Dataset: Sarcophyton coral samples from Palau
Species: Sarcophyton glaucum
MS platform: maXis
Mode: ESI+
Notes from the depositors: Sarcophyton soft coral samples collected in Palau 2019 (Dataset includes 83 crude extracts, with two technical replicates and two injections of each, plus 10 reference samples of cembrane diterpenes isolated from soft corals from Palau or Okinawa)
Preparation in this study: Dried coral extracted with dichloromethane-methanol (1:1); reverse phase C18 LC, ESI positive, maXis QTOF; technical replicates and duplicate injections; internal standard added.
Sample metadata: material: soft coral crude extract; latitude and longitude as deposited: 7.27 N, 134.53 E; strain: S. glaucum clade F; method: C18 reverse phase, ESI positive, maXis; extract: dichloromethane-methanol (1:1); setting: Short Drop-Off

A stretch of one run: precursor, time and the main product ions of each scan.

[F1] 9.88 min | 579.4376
323.187   101
324.190   25
325.202   19
577.421   75
579.437   1000

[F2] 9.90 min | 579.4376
95.053   7
105.039   7
107.055   6
121.072   9
133.074   9
135.090   8
145.075   6
151.087   10
157.078   7
203.084   7
227.124   7
321.173   10
323.187   166
324.192   42
325.202   32
326.209   7
327.217   14
576.413   6
576.450   6
577.422   95
579.437   1000

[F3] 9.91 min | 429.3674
109.071   30
135.054   29
137.070   44
149.071   115
163.088   167
164.091   21
165.068   1000
166.071   110
173.111   27
175.089   68
177.069   183
177.105   33
179.082   25
187.091   42
191.086   151
201.107   45
205.102   150
206.105   28
219.119   83
233.136   40
247.155   20
317.236   20
401.333   22
429.367   135

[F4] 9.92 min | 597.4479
321.172   41
323.187   83
324.194   21
325.201   50
339.182   202
340.187   41
341.198   227
342.201   60
343.215   218
344.216   33
475.370   26
553.456   16
577.421   16
581.453   18
594.424   52
595.432   764
597.448   1000

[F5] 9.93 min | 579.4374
133.075   10
161.110   10
203.086   9
227.124   11
321.171   16
323.187   408
324.191   93
325.203   54
327.217   11
576.416   14
576.467   16
577.422   151
579.437   1000

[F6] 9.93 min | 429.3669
135.054   38
137.069   43
149.071   113
151.050   22
159.092   28
163.089   189
164.091   24
165.068   1000
166.071   131
173.108   32
175.091   56
177.069   177
177.106   43
179.084   22
187.090   23
189.107   25
191.086   107
192.089   28
201.108   49
204.094   23
205.103   153
206.108   29
219.120   73
233.138   59
303.218   23
401.334   31
429.366   136

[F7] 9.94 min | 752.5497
276.255   21
313.263   22
493.271   60
497.305   158
498.308   46
688.549   46
689.554   25
749.521   1000
750.524   560
752.549   169

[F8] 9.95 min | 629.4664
135.090   13
323.189   14
325.203   91
326.204   22
327.219   36
341.202   16
343.214   18
353.200   14
371.211   324
372.216   74
373.224   63
374.223   15
375.243   23
567.436   18
569.451   46
570.458   16
626.440   62
626.530   29
627.457   639
629.461   1000

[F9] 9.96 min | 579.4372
107.055   5
145.075   5
323.187   109
324.192   26
325.201   43
326.207   7
327.220   9
576.417   7
576.479   5
577.422   88
579.437   1000

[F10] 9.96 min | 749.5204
184.052   19
239.220   5
309.231   7
313.261   17
314.266   7
493.274   63
494.279   16
497.306   147
498.309   49
499.313   9
579.438   6
581.451   6
747.548   6
749.520   1000

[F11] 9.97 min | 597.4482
323.187   14
339.183   47
340.185   8
341.199   49
342.203   15
343.214   50
344.218   11
475.373   9
594.453   6
595.433   127
597.448   1000

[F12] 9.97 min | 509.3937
109.074   6
123.087   5
135.090   7
137.073   6
175.125   5
177.068   7
179.080   7
193.063   12
221.094   5
256.254   10
283.098   5
289.169   8
291.146   6
321.154   5
331.176   5
337.155   6
361.190   6
449.253   7
451.178   5
507.282   12
507.329   8
507.377   12
509.393   1000

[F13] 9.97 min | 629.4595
323.186   22
325.202   157
326.207   33
327.218   36
341.199   28
343.215   17
371.211   134
372.209   30
373.191   43
373.226   105
374.227   20
375.238   28
567.435   24
569.453   21
570.458   13
626.438   79
626.481   63
626.530   58
627.457   578
629.462   1000

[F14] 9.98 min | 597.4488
323.188   9
339.184   53
340.186   9
341.198   58
342.201   15
343.214   67
344.219   10
403.311   7
475.373   15
594.424   9
595.433   252
597.448   1000

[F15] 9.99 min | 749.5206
91.006   7
184.051   41
185.022   5
185.054   8
239.221   7
243.065   9
309.233   7
313.261   17
314.266   10
321.305   6
361.266   8
383.360   9
469.308   7
475.323   7
493.272   74
494.277   23
497.305   200
498.309   40
499.318   9
579.436   31
580.439   7
581.453   11
582.460   6
746.542   10
747.518   14
749.520   1000

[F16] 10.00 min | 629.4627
145.077   14
325.202   118
326.206   34
327.219   73
328.220   15
341.200   27
343.215   34
344.217   24
371.211   137
372.214   33
373.227   123
374.234   32
375.247   19
567.436   54
568.442   20
569.451   17
626.445   93
626.530   60
627.457   704
629.467   1000

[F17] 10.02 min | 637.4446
119.989   54
159.093   24
321.171   1000
322.174   207
323.184   69
325.200   21
355.176   47
381.195   152
382.199   28
383.212   62
385.229   47
577.423   302
578.426   168
579.435   184
580.441   57
581.453   120
634.483   23
635.469   30
635.515   25
637.444   505

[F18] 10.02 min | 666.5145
185.076   30
199.093   22
239.163   25
257.175   35
283.193   63
289.204   70
315.220   98
355.216   935
374.294   30
438.294   69
439.301   25
602.512   65
603.519   27
611.464   1000
612.470   27
666.512   212

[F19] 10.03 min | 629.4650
107.056   21
121.034   26
135.091   21
181.066   25
299.188   18
311.209   24
323.184   34
325.202   135
326.208   51
327.220   41
341.199   36
342.194   19
343.215   80
344.214   23
371.211   214
372.215   46
373.225   151
374.228   23
375.220   21
567.437   50
569.455   19
626.445   112
626.534   111
627.459   891
629.470   1000

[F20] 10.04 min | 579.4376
323.187   63
324.191   14
325.202   11
577.422   34
579.438   1000

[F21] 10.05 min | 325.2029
139.049   58
165.064   53
165.104   63
181.062   73
193.061   56
209.059   62
228.883   71
233.881   95
235.113   69
235.884   58
237.093   68
279.088   61
282.306   106
323.135   135
323.190   264
325.202   1000

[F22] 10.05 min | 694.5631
135.087   29
147.090   36
149.108   30
159.092   30
185.113   39
186.127   26
197.064   26
199.096   32
199.126   40
230.077   28
255.191   33
257.167   27
265.182   45
283.190   41
289.205   64
299.189   27
315.224   92
316.224   29
332.284   31
333.227   42
336.315   79
355.214   37
374.293   98
400.317   52
411.262   36
438.296   192
439.302   67
482.418   53
612.494   102
613.502   34
628.528   150
629.530   55
637.481   60
646.435   29
691.514   928
692.524   1000

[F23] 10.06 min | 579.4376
321.171   10
323.187   61
324.190   14
325.202   12
577.422   72
579.437   1000

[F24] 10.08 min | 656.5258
107.055   23
147.091   25
151.051   190
168.079   90
169.079   25
173.109   23
183.096   26
197.113   23
201.108   31
211.129   27
215.125   24
253.178   56
271.192   20
281.176   26
299.188   41
353.200   1000
354.203   199
355.209   29
400.278   42
653.445   126
654.444   89

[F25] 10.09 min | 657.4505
95.053   26
105.038   36
121.074   28
145.075   36
149.108   38
151.050   350
152.055   34
159.094   36
168.080   159
169.079   37
173.109   30
183.095   35
185.111   31
197.114   29
211.130   29
215.124   28
253.178   49
271.189   27
281.173   32
299.188   58
327.218   27
353.199   1000
354.203   229
355.206   49
356.345   44
371.210   28
373.225   32
399.204   27
400.277   94
401.223   38
401.280   35
597.450   30
654.445   55
654.480   51
655.486   232
657.453   619

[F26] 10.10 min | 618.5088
107.055   214
119.056   200
133.075   299
145.075   358
147.092   235
157.077   387
159.094   616
161.072   282
163.053   253
165.067   451
171.094   354
177.070   203
183.097   276
185.111   245
187.127   318
191.086   208
197.112   462
199.128   312
200.144   853
201.146   227
203.086   265
211.129   302
213.145   379
253.180   415
273.172   205
281.178   344
283.155   201
299.188   441
301.167   449
333.196   1000
448.374   275
477.986   382
540.002   847
558.015   204
615.465   410
616.493   330

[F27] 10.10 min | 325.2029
83.051   42
123.016   95
155.059   38
166.059   36
193.063   51
209.061   38
215.870   62
223.074   41
233.882   67
240.853   42
265.090   56
265.125   44
267.112   45
269.131   41
277.132   43
282.305   114
286.245   42
323.137   56
323.184   271
325.203   1000

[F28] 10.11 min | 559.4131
95.053   26
107.054   54
109.072   29
119.056   56
121.071   44
123.052   34
131.059   42
133.073   68
135.053   33
135.090   47
145.076   60
147.091   48
149.070   26
151.086   43
157.078   29
159.092   69
161.072   26
161.108   47
163.089   40
173.110   75
175.125   34
183.094   30
185.111   48
187.126   32
199.128   48
213.145   38
301.169   35
301.203   265
302.205   54
303.179   36
303.216   36
305.234   32
307.192   72
556.439   64
557.453   1000
559.414   446

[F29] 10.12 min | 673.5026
108.017   22
303.144   34
303.219   80
317.236   93
318.238   23
352.312   91
353.315   31
355.216   137
356.218   28
357.230   835
358.234   214
359.238   23
415.238   34
416.315   29
611.464   235
612.470   94
613.480   1000
614.484   424
615.486   71
670.475   24
670.504   21
671.485   268
673.501   496

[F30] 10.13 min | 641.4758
109.070   14
151.052   14
264.254   36
280.250   14
322.175   14
323.187   61
325.203   53
341.235   97
342.241   15
352.311   13
357.231   267
358.234   50
383.212   149
384.215   43
385.227   504
386.231   129
387.239   39
388.277   28
403.238   46
404.244   18
421.289   32
422.288   15
457.360   16
500.475   31
502.495   51
518.490   23
520.506   44
579.438   88
580.442   45
581.452   304
582.457   119
583.463   55
638.454   43
638.529   39
639.459   522
641.475   1000

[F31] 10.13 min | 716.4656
108.018   32
151.047   12
161.106   14
163.054   15
301.166   17
302.173   10
323.186   11
333.197   36
334.198   39
334.304   36
335.201   32
335.309   10
345.197   24
352.311   64
369.342   15
399.303   10
416.314   58
417.321   23
424.239   21
458.242   21
459.244   15
460.218   216
461.219   76
462.216   60
463.222   27
497.275   81
498.283   25
579.431   16
581.454   15
653.496   14
654.519   12
712.984   11
713.531   65
713.612   13
714.493   93
716.465   1000

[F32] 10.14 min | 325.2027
109.071   50
174.969   52
195.084   52
197.064   57
209.058   54
212.864   55
235.117   108
265.083   57
267.108   70
282.301   75
323.136   95
323.185   133
325.204   1000

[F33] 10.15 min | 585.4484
131.060   5
133.075   7
135.090   7
145.076   11
147.092   9
157.076   5
159.092   15
161.111   5
169.079   6
171.095   6
173.109   7
215.122   6
285.208   5
325.203   24
326.207   33
327.185   12
327.217   24
329.200   18
329.237   10
330.201   5
330.240   5
331.181   6
331.213   8
485.393   8
525.423   8
526.428   5
581.452   7
582.456   237
583.458   195
585.449   1000

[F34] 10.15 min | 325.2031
105.040   108
109.071   46
115.934   62
121.074   69
123.015   103
155.062   49
179.046   50
193.064   64
230.854   46
265.091   65
265.125   48
265.165   62
282.128   46
282.301   84
283.302   52
323.133   161
323.180   160
325.203   1000

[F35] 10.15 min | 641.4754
123.089   26
151.051   34
168.081   26
225.056   33
226.163   35
264.254   46
280.249   30
321.170   24
323.186   118
324.191   25
325.203   78
339.179   22
355.179   45
357.199   29
357.228   66
383.213   255
384.216   68
385.227   222
386.229   65
387.241   45
388.278   22
500.477   28
502.499   90
518.485   25
520.509   58
578.418   27
579.440   142
580.439   59
581.453   319
582.457   133
583.463   100
584.475   25
638.452   113
638.527   107
639.461   862
641.475   1000

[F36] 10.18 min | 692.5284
152.044   13
177.142   7
194.096   6
236.145   6
277.202   9
374.295   122
375.300   30
376.312   18
381.232   41
438.296   290
439.299   73
440.294   21
471.413   8
612.530   7
628.529   248
629.531   115
630.538   30
631.546   6
637.480   44
677.500   7
689.531   20
690.515   20
692.527   1000

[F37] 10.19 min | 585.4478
107.055   34
109.071   20
119.057   22
133.075   23
135.090   24
145.075   34
147.090   32
159.093   37
161.110   29
171.096   21
187.129   26
299.186   56
325.205   69
326.208   93
327.181   46
327.218   126
328.222   26
329.199   46
329.239   36
331.210   34
581.458   27
582.455   762
583.466   1000
585.449   633

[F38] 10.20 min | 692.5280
152.046   17
177.142   11
277.200   15
374.295   183
375.298   48
376.310   21
381.231   8
401.337   9
438.296   393
439.299   99
440.293   26
471.419   11
557.485   12
612.531   12
628.529   302
629.532   129
630.537   39
637.479   11
689.535   61
690.530   35
692.528   1000

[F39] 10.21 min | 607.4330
95.053   20
107.055   40
121.074   29
133.074   31
135.090   32
145.075   23
147.091   43
159.094   29
161.109   21
169.078   21
171.094   20
173.110   25
183.094   33
187.129   23
197.111   25
201.106   42
211.131   22
253.178   39
299.187   37
323.186   20
325.204   20
351.182   31
353.200   1000
354.203   215
355.210   72
604.458   43
604.496   22
605.454   73
607.432   651

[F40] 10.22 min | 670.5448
93.038   42
95.052   43
107.056   52
108.018   273
133.074   61
135.091   38
147.988   51
151.052   59
168.080   60
334.301   49
352.251   178
352.312   1000
353.202   71
353.317   194
355.215   222
356.221   48
357.227   45
383.211   50
383.248   70
388.194   50
398.305   45
413.222   51
415.242   89
416.252   664
416.314   349
417.259   141
417.316   55
542.486   41
560.502   56
609.444   70
611.464   304
612.468   87
613.474   82
637.442   54
667.491   573
668.496   346
